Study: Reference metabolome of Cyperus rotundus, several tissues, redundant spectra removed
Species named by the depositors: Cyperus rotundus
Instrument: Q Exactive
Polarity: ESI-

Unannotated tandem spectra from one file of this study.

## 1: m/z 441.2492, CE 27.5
59.0125/100
289.1824/4
307.1933/3

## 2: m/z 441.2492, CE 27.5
59.0125/100
71.0125/4
101.0232/2
113.0234/2

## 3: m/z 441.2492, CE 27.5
59.0125/100
71.0125/5
101.0233/3
113.0232/3
145.0285/3
160.0155/2
175.0390/2
399.2378/2

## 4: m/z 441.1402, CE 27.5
109.0283/6
121.0650/6
123.0805/5
125.0598/16
163.0390/5
167.0706/8
167.1067/6
191.1067/5
192.0413/4
193.0864/5
235.0971/100
236.1008/9
259.0970/13
441.1399/70

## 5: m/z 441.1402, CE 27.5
59.0125/4
71.0126/4
121.0284/3
124.0155/10
137.0234/20
138.0318/2
149.0235/8
151.0389/4
177.0188/4
177.0546/4
192.0784/11
207.1020/100
208.1054/7
235.0972/10

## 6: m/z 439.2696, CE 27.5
59.0125/4
59.9517/2
71.0125/3
85.0285/5
160.8413/23
161.0449/19
161.9842/3
162.8382/67
219.8567/3
277.2172/100
278.2209/10

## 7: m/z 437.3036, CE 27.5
59.0122/29
141.0486/27
145.9199/32
186.8436/32
268.8006/29
345.2440/65
363.2535/100

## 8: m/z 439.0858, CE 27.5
78.9577/46
96.9589/59
96.9683/100

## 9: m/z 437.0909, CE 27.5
59.0125/20
61.9869/5
79.9560/38
80.9637/5
96.9587/4
121.0286/5
136.0156/59
137.0226/3
151.0391/83
152.0425/4
163.0390/4
342.1103/11
357.1341/17
437.0909/100

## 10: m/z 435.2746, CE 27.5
121.0284/1
133.0283/12
134.0364/9
135.0441/39
136.0472/1
137.0233/8
139.0389/2
150.0306/1
161.0234/25
162.0269/1
178.0260/3
179.0341/19
180.0377/1
435.2747/100

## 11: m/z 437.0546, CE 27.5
57.0332/14
59.0125/6
83.0125/5
125.0233/100
163.9928/5
179.0165/4
179.9877/7
195.0114/5
213.0549/5
223.0068/5
283.0247/4
297.0403/9
331.0280/18
437.0543/11

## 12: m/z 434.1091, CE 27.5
57.0331/2
59.0124/5
61.9870/100
124.0156/4
175.0394/2
177.0187/8
193.0863/23
219.0646/4
221.0805/2
247.0613/4
256.0373/2
353.1032/15
371.1139/23
372.1163/2
